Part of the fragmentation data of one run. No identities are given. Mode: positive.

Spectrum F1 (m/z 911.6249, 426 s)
117.094 [162]
120.087 [85]
156.027 [82]
175.132 [136]
176.138 [125]
234.181 [127]
291.215 [74]
394.137 [96]
466.250 [79]
471.722 [73]
475.195 [80]
523.172 [146]
586.925 [94]
592.820 [71]
686.141 [87]
771.528 [84]
909.513 [92]
911.629 [1000]

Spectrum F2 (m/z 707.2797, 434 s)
235.126 [101]
271.111 [123]
301.146 [96]
317.203 [96]
365.135 [1000]
366.135 [562]
367.141 [105]
371.158 [118]
375.248 [97]
380.992 [114]
387.136 [112]
396.263 [108]
436.969 [97]
449.269 [99]
540.191 [97]
555.227 [97]
640.413 [97]
703.425 [116]

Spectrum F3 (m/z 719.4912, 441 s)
90.064 [81]
101.058 [69]
147.085 [90]
162.046 [70]
195.011 [95]
247.202 [64]
262.200 [61]
277.210 [72]
291.232 [76]
349.167 [87]
365.047 [63]
478.272 [107]
509.014 [63]
510.953 [70]
524.277 [96]
588.968 [69]
604.361 [77]
719.488 [1000]

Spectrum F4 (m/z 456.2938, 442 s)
99.045 [172]
101.066 [73]
105.076 [65]
127.040 [193]
182.082 [130]
183.101 [82]
200.128 [188]
201.129 [65]
238.143 [1000]
239.148 [246]
240.151 [65]
251.086 [65]
266.137 [119]
267.142 [67]
284.146 [68]
313.213 [64]
354.227 [68]
396.263 [81]

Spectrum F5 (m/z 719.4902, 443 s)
104.993 [80]
133.088 [81]
135.006 [90]
149.093 [100]
164.033 [83]
167.105 [95]
209.092 [112]
214.121 [91]
228.143 [112]
277.230 [116]
279.077 [102]
301.153 [88]
321.002 [83]
365.201 [81]
380.250 [184]
423.224 [80]
481.246 [88]
719.491 [1000]

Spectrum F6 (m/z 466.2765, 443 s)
118.116 [90]
129.054 [106]
131.016 [117]
150.093 [91]
166.119 [146]
169.142 [97]
212.126 [251]
213.156 [103]
223.055 [108]
230.137 [136]
250.149 [141]
272.149 [1000]
273.148 [106]
294.137 [115]
384.272 [152]
406.256 [242]
407.261 [256]
466.277 [124]

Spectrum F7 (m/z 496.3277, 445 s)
99.044 [101]
140.066 [182]
175.136 [163]
184.111 [101]
186.913 [111]
234.188 [110]
304.156 [108]
313.202 [139]
322.167 [214]
323.163 [108]
351.204 [105]
377.280 [107]
389.248 [150]
437.300 [113]
445.277 [115]
493.150 [107]
494.303 [101]
496.325 [1000]

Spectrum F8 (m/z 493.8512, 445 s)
108.083 [559]
117.091 [509]
121.066 [528]
157.104 [565]
175.130 [410]
182.088 [453]
186.122 [801]
207.065 [472]
233.169 [491]
235.129 [429]
250.177 [429]
276.162 [1000]
291.219 [441]
322.162 [776]
358.250 [416]
419.368 [683]
434.297 [714]
476.348 [429]

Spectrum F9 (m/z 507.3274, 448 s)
80.057 [60]
95.084 [64]
97.064 [70]
109.061 [64]
111.075 [64]
117.075 [60]
135.117 [158]
153.128 [183]
171.069 [78]
171.137 [117]
189.145 [60]
230.114 [60]
270.189 [64]
285.143 [71]
382.191 [75]
405.235 [63]
431.216 [61]
507.328 [1000]

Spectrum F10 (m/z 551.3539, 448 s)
79.057 [107]
104.989 [89]
149.086 [126]
156.089 [96]
167.052 [88]
177.005 [88]
224.089 [85]
236.894 [88]
265.164 [96]
343.232 [85]
343.715 [110]
358.186 [82]
360.194 [105]
376.215 [86]
379.169 [214]
457.224 [84]
491.276 [84]
551.353 [1000]

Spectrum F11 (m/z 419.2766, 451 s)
147.071 [63]
157.047 [72]
163.032 [77]
163.083 [69]
164.931 [100]
167.111 [66]
175.101 [73]
199.094 [68]
231.088 [63]
231.138 [70]
233.076 [69]
246.153 [64]
276.007 [72]
293.137 [114]
315.184 [66]
334.160 [65]
392.808 [66]
419.277 [1000]

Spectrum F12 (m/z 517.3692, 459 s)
81.075 [76]
117.091 [92]
118.095 [74]
124.082 [74]
131.000 [133]
140.001 [71]
165.087 [74]
175.151 [77]
201.065 [73]
204.152 [78]
310.091 [73]
313.198 [103]
331.211 [115]
363.299 [71]
389.249 [153]
447.294 [100]
505.329 [117]
517.370 [1000]

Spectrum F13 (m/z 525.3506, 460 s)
117.094 [110]
132.106 [94]
133.085 [93]
162.054 [112]
175.133 [281]
177.110 [98]
186.124 [136]
233.177 [133]
280.154 [105]
325.212 [94]
331.212 [145]
389.261 [99]
390.255 [124]
447.291 [235]
465.332 [181]
509.413 [102]
522.849 [98]
525.351 [1000]

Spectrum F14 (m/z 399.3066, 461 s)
117.855 [138]
131.005 [134]
131.084 [132]
141.148 [134]
167.070 [105]
175.033 [124]
189.091 [117]
192.071 [147]
203.184 [138]
211.069 [122]
218.166 [109]
226.157 [109]
323.350 [107]
338.304 [105]
339.164 [111]
343.218 [109]
384.340 [161]
399.308 [1000]

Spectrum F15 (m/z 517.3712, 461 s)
117.088 [148]
131.089 [152]
161.134 [236]
244.121 [146]
266.153 [178]
273.164 [148]
304.186 [157]
313.205 [206]
320.173 [178]
343.325 [173]
344.243 [173]
371.243 [259]
372.239 [215]
389.246 [261]
429.328 [146]
447.293 [654]
448.297 [233]
517.372 [1000]

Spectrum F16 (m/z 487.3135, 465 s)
123.116 [179]
130.160 [191]
147.076 [256]
165.882 [160]
169.054 [153]
177.088 [1000]
191.147 [136]
193.086 [146]
203.116 [146]
229.072 [141]
274.098 [148]
291.135 [153]
371.246 [141]
375.186 [139]
376.182 [266]
391.151 [160]
414.222 [167]
487.312 [428]

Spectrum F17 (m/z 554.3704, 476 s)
117.092 [101]
157.103 [58]
186.126 [77]
199.127 [54]
215.143 [68]
290.134 [44]
290.208 [100]
291.211 [72]
313.206 [86]
331.213 [73]
362.244 [45]
429.281 [50]
445.275 [52]
447.292 [119]
504.320 [46]
505.336 [69]
552.315 [82]
554.370 [1000]

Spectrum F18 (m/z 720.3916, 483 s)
78.870 [137]
227.147 [158]
270.879 [141]
286.179 [189]
304.186 [232]
346.195 [170]
351.208 [145]
365.133 [195]
365.298 [143]
377.232 [139]
434.313 [158]
463.284 [143]
480.313 [154]
548.260 [162]
637.413 [164]
659.386 [154]
660.385 [143]
720.392 [1000]

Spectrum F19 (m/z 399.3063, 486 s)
87.997 [113]
115.060 [123]
121.064 [152]
123.080 [176]
139.075 [123]
149.062 [128]
156.173 [130]
165.084 [182]
169.077 [111]
181.134 [130]
208.105 [123]
214.179 [146]
269.079 [113]
285.109 [277]
286.111 [111]
311.296 [123]
397.236 [281]
399.307 [1000]

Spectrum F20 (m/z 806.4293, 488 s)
174.132 [116]
189.115 [116]
208.139 [118]
284.194 [125]
335.214 [129]
351.141 [131]
377.236 [184]
431.245 [127]
462.279 [123]
463.271 [152]
481.294 [142]
485.293 [118]
493.265 [125]
529.324 [135]
552.271 [154]
553.271 [142]
746.400 [182]
806.433 [1000]

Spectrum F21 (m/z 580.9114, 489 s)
108.085 [237]
117.091 [1000]
137.105 [251]
157.105 [488]
175.132 [634]
186.122 [688]
187.128 [278]
233.176 [464]
234.170 [275]
302.209 [264]
371.240 [312]
380.176 [434]
383.214 [332]
389.264 [292]
409.237 [295]
447.296 [302]
505.336 [271]
579.337 [241]

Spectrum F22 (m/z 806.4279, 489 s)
120.082 [194]
196.853 [171]
242.186 [137]
279.160 [128]
293.172 [142]
355.313 [178]
364.159 [137]
370.308 [135]
387.276 [133]
407.232 [162]
455.241 [135]
462.279 [137]
475.316 [146]
505.325 [128]
520.302 [131]
521.165 [135]
746.418 [178]
806.424 [1000]

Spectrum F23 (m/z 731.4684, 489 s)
84.082 [104]
120.082 [117]
144.130 [120]
150.981 [130]
216.920 [109]
231.084 [147]
325.237 [105]
344.164 [123]
344.194 [123]
365.216 [136]
377.230 [1000]
378.225 [212]
379.245 [109]
421.251 [177]
422.272 [104]
593.306 [107]
613.427 [104]
701.446 [107]

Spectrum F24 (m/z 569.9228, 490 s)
108.086 [316]
117.092 [1000]
137.104 [300]
157.121 [254]
175.134 [950]
186.125 [384]
215.156 [221]
331.205 [209]
349.252 [227]
389.252 [494]
396.230 [234]
445.279 [289]
447.290 [461]
505.329 [312]
506.338 [234]
545.357 [254]
567.309 [440]
568.306 [267]

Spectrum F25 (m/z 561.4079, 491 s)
87.045 [168]
108.085 [513]
115.077 [184]
117.092 [575]
137.105 [205]
157.122 [413]
175.133 [347]
233.173 [467]
309.229 [141]
311.160 [147]
349.257 [137]
367.218 [258]
367.260 [238]
479.348 [319]
480.353 [178]
501.327 [1000]
502.329 [270]
503.338 [134]

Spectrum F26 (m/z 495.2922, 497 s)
133.099 [163]
139.073 [207]
177.170 [165]
179.122 [140]
185.080 [586]
191.163 [130]
196.070 [130]
210.005 [156]
233.193 [242]
239.115 [142]
251.089 [274]
267.080 [126]
296.189 [128]
357.142 [149]
383.168 [226]
457.305 [133]
493.303 [130]
495.289 [1000]

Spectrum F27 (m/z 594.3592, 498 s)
123.116 [90]
182.083 [86]
200.093 [84]
284.148 [130]
326.165 [109]
328.370 [89]
340.212 [278]
341.215 [142]
378.218 [99]
400.229 [370]
422.216 [155]
452.337 [122]
474.311 [159]
512.360 [451]
513.352 [179]
534.336 [1000]
535.340 [149]
594.361 [384]

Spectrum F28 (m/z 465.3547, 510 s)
129.080 [116]
131.082 [78]
153.089 [72]
163.146 [79]
167.185 [67]
170.077 [70]
176.142 [75]
183.122 [80]
191.182 [80]
219.787 [79]
232.139 [74]
257.168 [75]
266.191 [79]
337.248 [72]
350.184 [79]
353.233 [103]
368.351 [83]
465.354 [1000]

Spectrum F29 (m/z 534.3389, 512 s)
222.112 [91]
223.115 [24]
251.047 [39]
261.142 [22]
273.187 [24]
279.168 [23]
307.110 [40]
335.214 [51]
363.173 [37]
366.157 [57]
370.743 [26]
422.213 [292]
423.216 [81]
424.218 [33]
475.301 [26]
478.281 [41]
497.275 [23]
534.339 [1000]

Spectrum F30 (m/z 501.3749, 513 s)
123.043 [42]
151.039 [42]
151.075 [80]
169.045 [81]
169.103 [42]
192.101 [42]
193.083 [42]
195.066 [77]
198.079 [41]
205.130 [48]
221.041 [48]
223.061 [145]
233.051 [41]
241.066 [64]
247.127 [44]
369.206 [41]
457.279 [41]
501.376 [1000]

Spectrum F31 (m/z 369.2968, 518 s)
97.103 [58]
163.146 [57]
165.984 [59]
183.178 [59]
200.102 [60]
200.130 [71]
213.121 [83]
216.141 [53]
223.132 [66]
231.083 [60]
232.096 [50]
260.129 [51]
268.264 [61]
324.322 [167]
325.327 [61]
349.311 [51]
356.671 [76]
369.297 [1000]

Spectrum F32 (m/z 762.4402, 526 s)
332.184 [160]
353.951 [123]
385.170 [116]
385.252 [128]
392.215 [203]
417.229 [119]
418.296 [136]
423.263 [190]
453.283 [121]
474.255 [109]
504.329 [165]
582.372 [138]
593.563 [116]
621.378 [113]
702.422 [215]
759.460 [123]
760.485 [160]
762.438 [1000]

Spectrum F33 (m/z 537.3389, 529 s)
87.924 [213]
137.064 [183]
190.123 [282]
211.059 [211]
213.074 [354]
239.095 [291]
263.093 [205]
332.225 [202]
365.189 [224]
407.203 [208]
424.276 [180]
425.215 [191]
475.302 [197]
477.321 [501]
493.389 [186]
534.327 [316]
535.320 [405]
537.342 [1000]

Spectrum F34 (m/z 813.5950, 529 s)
101.058 [30]
180.103 [30]
217.107 [32]
232.015 [34]
242.275 [29]
315.184 [30]
377.168 [31]
402.321 [30]
416.281 [59]
418.292 [1000]
419.294 [341]
420.302 [79]
421.249 [101]
502.306 [51]
504.325 [101]
546.985 [33]
590.243 [31]
810.477 [34]

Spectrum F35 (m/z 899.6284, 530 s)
416.273 [30]
502.310 [118]
503.314 [52]
504.329 [1000]
504.398 [20]
505.333 [188]
506.330 [56]

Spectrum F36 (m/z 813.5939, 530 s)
123.078 [32]
129.098 [31]
174.006 [34]
207.113 [41]
348.289 [33]
409.184 [48]
416.274 [111]
417.288 [42]
418.200 [34]
418.292 [1000]
419.295 [215]
419.345 [38]
420.299 [67]
421.245 [54]
502.304 [35]
504.329 [71]
505.330 [46]
677.363 [31]

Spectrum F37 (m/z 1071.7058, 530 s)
406.021 [44]
426.305 [46]
453.092 [46]
504.327 [127]
505.330 [54]
585.388 [82]
588.350 [109]
588.400 [58]
589.366 [103]
590.365 [1000]
590.427 [63]
591.366 [257]
592.127 [48]
592.381 [146]
594.355 [53]
602.954 [50]
603.395 [45]
1066.574 [50]

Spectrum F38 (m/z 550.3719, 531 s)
189.127 [475]
190.121 [289]
217.122 [276]
218.123 [201]
235.130 [650]
258.148 [225]
276.156 [1000]
277.158 [153]
294.168 [186]
304.199 [177]
336.182 [190]
378.228 [257]
379.224 [162]
393.244 [227]
418.292 [238]
434.294 [153]
491.323 [190]
550.371 [335]

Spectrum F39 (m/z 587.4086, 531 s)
216.138 [247]
234.148 [193]
235.130 [183]
244.132 [133]
262.144 [249]
280.153 [445]
302.133 [106]
317.184 [130]
354.225 [145]
418.218 [126]
421.256 [1000]
422.260 [246]
470.322 [231]
478.238 [183]
530.343 [539]
531.352 [151]
585.385 [244]
587.412 [638]

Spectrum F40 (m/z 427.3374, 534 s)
84.077 [111]
105.036 [109]
107.087 [100]
129.096 [145]
133.010 [135]
138.080 [117]
139.068 [105]
165.053 [91]
167.075 [80]
194.115 [88]
205.126 [94]
238.945 [80]
240.265 [92]
355.253 [83]
365.875 [108]
389.344 [80]
425.286 [352]
427.338 [1000]

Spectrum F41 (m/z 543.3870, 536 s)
95.086 [152]
107.052 [419]
162.124 [174]
165.041 [155]
187.149 [150]
192.141 [250]
195.061 [145]
227.084 [148]
239.091 [291]
264.121 [407]
264.164 [150]
265.123 [186]
311.317 [148]
396.338 [171]
434.249 [459]
540.854 [155]
541.340 [221]
543.385 [1000]

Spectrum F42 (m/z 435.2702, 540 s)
115.072 [82]
123.076 [97]
135.115 [126]
139.103 [94]
170.087 [120]
197.009 [84]
199.023 [81]
209.123 [117]
241.191 [84]
255.214 [82]
263.199 [84]
265.147 [84]
275.115 [88]
301.211 [85]
323.144 [302]
328.925 [108]
364.694 [82]
435.273 [1000]

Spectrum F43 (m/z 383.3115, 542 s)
66.949 [109]
83.084 [126]
97.103 [116]
100.077 [113]
139.080 [113]
153.091 [141]
156.133 [98]
167.133 [111]
188.165 [107]
191.176 [98]
208.216 [126]
229.162 [83]
272.139 [88]
272.192 [103]
324.320 [268]
333.334 [128]
381.259 [83]
383.312 [1000]

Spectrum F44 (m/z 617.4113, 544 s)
80.109 [79]
234.108 [89]
293.150 [100]
294.139 [87]
295.130 [102]
334.126 [106]
417.267 [244]
423.280 [77]
445.263 [154]
446.252 [81]
463.283 [90]
477.317 [125]
505.288 [161]
557.394 [196]
558.383 [128]
559.392 [78]
575.410 [85]
617.412 [1000]

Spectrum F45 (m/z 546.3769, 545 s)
174.077 [163]
195.100 [193]
262.149 [210]
276.159 [858]
304.155 [170]
320.104 [172]
322.160 [335]
332.228 [180]
370.232 [168]
378.229 [620]
388.286 [172]
429.286 [214]
431.256 [227]
432.235 [338]
434.254 [624]
435.253 [270]
544.360 [490]
546.373 [1000]

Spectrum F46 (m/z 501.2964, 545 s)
91.055 [100]
105.068 [112]
135.121 [92]
177.093 [103]
179.053 [93]
197.082 [112]
205.087 [99]
221.043 [114]
225.126 [102]
237.115 [335]
237.139 [290]
238.119 [111]
289.182 [148]
321.872 [97]
337.230 [96]
499.327 [111]
499.366 [154]
501.294 [1000]

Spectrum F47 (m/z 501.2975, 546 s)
108.054 [134]
137.134 [130]
151.076 [120]
183.065 [130]
193.084 [141]
233.155 [132]
237.112 [189]
244.133 [153]
263.122 [118]
291.238 [124]
387.171 [151]
388.286 [128]
399.232 [126]
459.271 [130]
487.582 [130]
499.331 [202]
499.365 [179]
501.297 [1000]

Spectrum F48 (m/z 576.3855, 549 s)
211.109 [121]
251.054 [205]
293.080 [125]
319.181 [146]
322.168 [119]
334.198 [289]
362.195 [199]
379.228 [140]
389.344 [121]
464.233 [186]
464.262 [500]
465.249 [123]
466.274 [142]
515.402 [121]
573.393 [138]
573.438 [262]
574.212 [123]
576.382 [1000]

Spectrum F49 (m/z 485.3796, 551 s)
86.103 [45]
195.028 [34]
195.103 [38]
205.139 [45]
210.117 [36]
246.203 [43]
255.227 [36]
267.126 [36]
270.826 [44]
277.137 [47]
283.173 [42]
378.350 [41]
388.282 [34]
395.247 [43]
427.036 [40]
450.203 [40]
482.241 [35]
485.380 [1000]

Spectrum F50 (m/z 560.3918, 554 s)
184.237 [117]
192.129 [121]
193.086 [125]
194.090 [188]
239.089 [301]
282.300 [113]
300.229 [137]
336.147 [225]
345.211 [211]
346.220 [113]
373.216 [150]
401.280 [129]
448.267 [296]
449.210 [190]
451.232 [244]
501.318 [162]
558.381 [143]
560.390 [1000]

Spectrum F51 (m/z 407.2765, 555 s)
95.087 [144]
129.070 [136]
140.872 [156]
145.062 [123]
174.152 [113]
183.025 [407]
193.072 [117]
193.191 [109]
197.135 [130]
245.053 [113]
246.252 [123]
281.156 [156]
295.111 [125]
295.152 [1000]
297.157 [163]
298.162 [128]
387.256 [128]
407.275 [442]

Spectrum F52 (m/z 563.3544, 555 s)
202.127 [115]
239.084 [135]
281.312 [121]
293.170 [157]
339.104 [200]
346.244 [119]
391.213 [239]
392.235 [129]
449.214 [310]
449.266 [136]
450.223 [186]
451.232 [313]
503.328 [172]
503.369 [130]
560.389 [595]
561.335 [537]
561.389 [496]
563.353 [1000]

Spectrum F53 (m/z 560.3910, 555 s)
190.127 [96]
239.092 [174]
240.097 [94]
286.177 [132]
318.132 [112]
345.212 [123]
347.232 [141]
388.266 [107]
401.280 [151]
402.274 [95]
448.266 [270]
449.214 [172]
449.275 [107]
451.227 [96]
503.328 [129]
542.376 [158]
558.465 [87]
560.393 [1000]

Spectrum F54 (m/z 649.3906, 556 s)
133.106 [197]
221.116 [173]
265.108 [300]
283.112 [257]
340.168 [306]
474.276 [236]
475.277 [169]
477.247 [283]
509.351 [214]
534.300 [180]
586.402 [184]
586.481 [191]
589.373 [272]
645.445 [169]
646.429 [936]
647.431 [790]
647.519 [242]
649.389 [1000]

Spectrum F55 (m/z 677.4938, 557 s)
108.084 [1000]
115.075 [285]
117.093 [361]
137.104 [311]
166.124 [273]
175.131 [313]
176.145 [202]
233.171 [397]
262.192 [195]
320.233 [316]
321.244 [240]
381.298 [235]
425.297 [242]
537.336 [176]
664.464 [185]
675.395 [242]
675.504 [264]
677.484 [207]

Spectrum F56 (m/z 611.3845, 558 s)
87.043 [209]
89.059 [130]
101.104 [125]
107.967 [138]
133.084 [125]
169.193 [145]
190.164 [126]
223.103 [128]
290.138 [137]
294.131 [270]
308.145 [161]
368.362 [133]
382.249 [182]
540.351 [331]
554.400 [204]
608.379 [280]
609.391 [275]
611.381 [1000]

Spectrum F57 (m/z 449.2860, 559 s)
80.050 [272]
84.064 [295]
95.049 [295]
117.053 [255]
123.122 [195]
141.820 [218]
142.057 [228]
149.023 [245]
169.049 [242]
224.057 [248]
261.146 [191]
283.277 [195]
309.174 [215]
329.650 [208]
337.157 [487]
338.165 [218]
339.183 [302]
449.287 [1000]

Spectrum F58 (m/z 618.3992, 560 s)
211.100 [296]
224.105 [150]
251.093 [171]
279.157 [414]
280.165 [146]
294.134 [553]
335.219 [904]
336.221 [286]
365.191 [417]
375.157 [148]
421.256 [297]
477.314 [211]
557.396 [246]
558.373 [176]
615.426 [196]
615.585 [186]
616.431 [169]
618.400 [1000]

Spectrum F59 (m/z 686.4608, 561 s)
175.133 [188]
219.173 [216]
279.123 [1000]
280.126 [177]
331.204 [171]
335.185 [432]
389.246 [189]
445.188 [668]
445.244 [161]
446.193 [228]
447.189 [162]
447.291 [206]
501.252 [162]
502.250 [132]
505.337 [233]
558.318 [156]
562.393 [132]
683.430 [156]

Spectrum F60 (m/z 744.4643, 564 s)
210.251 [125]
217.104 [137]
288.201 [143]
304.125 [123]
323.179 [128]
340.179 [152]
345.287 [135]
362.201 [137]
554.314 [137]
568.427 [172]
624.068 [153]
633.371 [128]
684.440 [193]
686.448 [202]
687.459 [191]
741.509 [126]
742.451 [173]
744.461 [1000]

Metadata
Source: Achromobacter xylosoxidans
Instrument: maXis
Preparation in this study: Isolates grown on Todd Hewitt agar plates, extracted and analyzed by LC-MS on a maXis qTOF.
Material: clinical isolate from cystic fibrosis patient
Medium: Todd Hewitt agar
Data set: CF Strains Todd Hewitt Agar
Keywords: Cystic fibrosis, bacterial isolates
